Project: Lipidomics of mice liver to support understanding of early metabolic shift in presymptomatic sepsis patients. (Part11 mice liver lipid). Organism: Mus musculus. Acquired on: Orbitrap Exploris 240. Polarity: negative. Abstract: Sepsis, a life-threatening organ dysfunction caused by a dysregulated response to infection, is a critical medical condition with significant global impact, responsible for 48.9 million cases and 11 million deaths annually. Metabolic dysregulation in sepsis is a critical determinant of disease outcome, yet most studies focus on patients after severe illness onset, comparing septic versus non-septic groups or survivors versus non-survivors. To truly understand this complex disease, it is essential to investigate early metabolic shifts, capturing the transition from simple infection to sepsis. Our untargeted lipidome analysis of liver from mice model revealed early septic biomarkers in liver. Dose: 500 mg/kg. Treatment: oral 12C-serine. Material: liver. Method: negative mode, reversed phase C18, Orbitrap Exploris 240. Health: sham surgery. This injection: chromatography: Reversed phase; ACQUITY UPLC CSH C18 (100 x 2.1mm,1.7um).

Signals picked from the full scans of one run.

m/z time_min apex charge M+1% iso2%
241.946 12.56 7.0e4 - - -
902.600 12.56 6.8e4 - - -
239.903 12.56 6.7e4 - - -
297.869 12.63 6.9e4 - - -
1004.170 12.68 9.2e4 - - -
239.949 12.71 1.8e5 - - -
1011.201 12.71 1.7e5 1 94 95
1100.089 12.71 8.9e4 1 81 95
313.968 12.71 7.5e4 - - -
1002.173 12.72 1.2e5 - - -
1084.164 12.72 9.3e4 - - -
1081.172 12.73 2.1e5 1 90 -
1079.187 12.73 1.5e5 1 90 -
1003.170 12.73 1.3e5 - - -
794.570 12.74 2.9e5 - - -
1001.172 12.74 1.2e5 - - -
1005.169 12.74 7.9e4 - - -
372.901 12.76 2.5e5 - - -
502.859 12.76 1.4e5 - - -
795.573 12.77 1.4e5 1 29 -
378.858 12.77 7.1e4 - - -
316.887 12.78 7.5e4 - - -
570.846 12.81 1.5e5 - - -
768.554 12.83 7.1e4 - - -
818.570 12.86 1.5e5 - - -
610.541 12.86 1.5e5 1 49 -
310.870 12.86 7.0e4 - - -
600.513 12.88 7.7e4 1 53 36
883.626 12.89 2.1e5 - - -
819.574 12.90 6.9e4 - - -
882.622 12.94 3.8e5 - - -
1081.173 13.02 2.3e5 1 86 74
1028.191 13.03 1.8e5 1 98 80
1003.170 13.04 2.1e5 1 57 51
1001.171 13.05 1.6e5 1 87 -
356.923 13.05 7.4e4 - - -
1079.187 13.06 2.0e5 1 105 -
875.145 13.07 2.4e5 1 84 -
494.106 13.07 1.2e5 1 28 -
775.347 13.07 9.6e4 1 68 79
644.850 13.07 9.0e4 - - -
566.835 13.07 7.4e4 - - -
706.821 13.07 7.4e4 - - -
756.335 13.08 2.0e5 1 36 -
748.502 13.08 1.1e5 - - -
803.456 13.08 9.1e4 - - -
1186.738 13.08 7.0e4 - - -
762.369 13.09 2.3e5 1 48 80
680.515 13.09 1.8e5 - - -
698.502 13.09 1.4e5 1 44 -
725.479 13.09 6.9e4 1 53 -
325.184 13.10 3.1e5 1 27 -
797.481 13.10 1.8e5 1 46 -
671.485 13.10 1.5e5 1 51 36
1116.211 13.10 1.3e5 1 77 71
492.109 13.10 1.2e5 1 33 -
300.902 13.10 1.1e5 - - -
504.135 13.10 9.5e4 - - -
1175.177 13.11 6.7e4 - - -
593.122 13.12 2.6e5 1 59 49
339.200 13.12 1.8e5 - - -
608.331 13.12 9.9e4 1 33 -
543.224 13.14 7.8e4 - - -
1184.125 13.16 2.1e5 - - -
232.915 13.16 1.9e5 - - -
1226.149 13.16 1.6e5 - - -
440.889 13.17 4.3e5 - - -
1125.268 13.17 4.3e5 1 111 96
201.071 13.17 3.5e5 - - -
203.074 13.17 3.5e5 - - -
1143.237 13.17 3.1e5 1 66 -
1113.249 13.17 3.0e5 1 42 -
884.637 13.17 2.8e5 - - -
1213.252 13.17 2.7e5 1 58 59
848.593 13.17 2.4e5 - - -
1227.149 13.17 2.2e5 - - -
916.580 13.17 1.6e5 - - -
321.904 13.17 1.5e5 - - -
1183.204 13.17 1.5e5 - - -
1143.155 13.17 1.4e5 - - -
424.911 13.17 1.1e5 - - -
826.641 13.18 4.4e5 1 53 -
288.936 13.18 2.8e5 - - -
994.597 13.18 2.7e5 1 73 -
800.625 13.18 2.3e5 - - -
508.876 13.18 2.3e5 - - -
988.580 13.18 2.2e5 1 78 -
294.885 13.18 2.0e5 - - -
227.495 13.18 1.9e5 - - -
1203.135 13.18 1.9e5 - - -
1063.135 13.18 1.8e5 1 65 -
576.863 13.18 1.8e5 - - -
1212.261 13.18 1.7e5 - - -
1239.139 13.18 1.6e5 - - -
816.611 13.18 1.6e5 - - -
1056.568 13.18 1.6e5 - - -
421.226 13.18 1.3e5 - - -
880.530 13.18 1.2e5 - - -
498.847 13.18 1.1e5 - - -
362.873 13.18 9.7e4 - - -
430.860 13.18 9.6e4 - - -
636.557 13.19 3.1e5 1 40 -
812.542 13.19 2.6e5 1 60 -
1240.136 13.19 2.0e5 1 84 -
1112.249 13.19 1.5e5 - - -
890.627 13.19 1.3e5 - - -
1062.139 13.19 1.2e5 - - -
1071.167 13.20 4.3e5 1 106 -
893.155 13.20 3.5e5 1 61 70
1115.209 13.20 3.5e5 - - -
1001.170 13.20 3.3e5 1 75 109
803.106 13.20 3.1e5 - - -
805.105 13.20 2.5e5 - - -
1228.150 13.20 2.0e5 - - -
779.489 13.21 3.8e5 1 55 -
778.356 13.21 3.4e5 - - -
1193.155 13.21 3.4e5 1 50 -
231.932 13.21 3.3e5 - - -
249.978 13.21 3.0e5 - - -
1086.218 13.21 1.7e5 1 84 66
1238.141 13.21 1.4e5 - - -
212.911 13.21 1.4e5 - - -
1061.139 13.21 9.8e4 - - -
652.544 13.22 2.1e5 1 65 35
1185.734 13.22 2.0e5 - - -
706.530 13.22 2.0e5 - - -
219.845 13.22 2.0e5 - - -
992.206 13.22 1.4e5 1 72 -
991.204 13.22 1.3e5 - - -
1031.191 13.22 1.3e5 - - -
1085.220 13.22 1.2e5 - - -
697.499 13.22 8.3e4 - - -
839.560 13.22 7.4e4 - - -
775.515 13.23 2.2e5 - - -
492.361 13.23 1.2e5 - - -
730.559 13.23 9.0e4 - - -
570.846 13.23 8.9e4 - - -
1011.200 13.25 4.3e5 - - -
911.646 13.25 1.7e5 1 59 -
535.288 13.25 8.4e4 - - -
254.957 13.25 7.1e4 - - -
820.585 13.27 3.7e5 1 59 14
924.529 13.27 1.5e5 1 61 -
852.528 13.27 9.2e4 1 61 61
543.224 13.27 7.0e4 1 42 -
862.557 13.28 4.1e5 1 59 -
930.544 13.28 1.9e5 1 43 17
992.515 13.28 1.5e5 1 38 -
1163.216 13.28 1.4e5 1 55 -
504.135 13.28 1.1e5 - - -
1161.217 13.28 1.0e5 1 105 -
886.635 13.28 9.5e4 - - -
1088.141 13.28 9.2e4 - - -
998.533 13.28 8.4e4 - - -
888.573 13.28 8.4e4 - - -
1060.502 13.28 7.9e4 1 48 -
979.634 13.28 7.1e4 1 64 -
566.284 13.28 6.8e4 - - -
607.328 13.29 3.8e5 - - -
878.143 13.29 2.1e5 - - -
970.191 13.29 2.1e5 - - -
1005.168 13.29 2.0e5 1 44 -
875.685 13.29 8.4e4 - - -
467.189 13.29 7.7e4 - - -
616.224 13.29 6.8e4 - - -
221.842 13.30 1.3e5 - - -
852.655 13.30 1.2e5 1 79 -
678.558 13.33 1.3e5 - - -
689.592 13.33 9.8e4 - - -
207.837 13.35 1.2e5 - - -
205.840 13.35 8.9e4 - - -
626.547 13.36 1.0e5 1 50 -
772.576 13.36 8.8e4 - - -
1088.156 13.37 3.3e5 1 73 74
884.637 13.37 3.1e5 1 65 -
1175.182 13.37 2.7e5 - - -
609.557 13.37 2.5e5 1 37 -
846.623 13.37 2.4e5 1 43 -
608.330 13.37 1.7e5 1 27 -
1154.187 13.37 1.7e5 - - -
838.557 13.37 1.5e5 - - -
1290.171 13.37 1.4e5 1 84 81
935.111 13.37 1.4e5 1 80 -
599.528 13.37 1.4e5 - - -
1179.191 13.37 1.3e5 - - -
677.544 13.37 1.2e5 - - -
1163.216 13.37 9.3e4 - - -
265.148 13.37 9.0e4 - - -
507.294 13.37 7.1e4 - - -
203.087 13.38 3.3e5 - - -
1063.137 13.38 3.1e5 1 82 52
1085.135 13.38 2.1e5 - - -
1084.142 13.38 1.6e5 - - -
792.611 13.38 1.0e5 - - -
952.625 13.38 8.4e4 2 84 -
1174.196 13.38 8.1e4 - - -
906.543 13.38 6.8e4 - - -
802.575 13.40 4.2e5 1 59 21
778.575 13.40 3.9e5 1 47 18
1231.202 13.40 2.8e5 1 84 -
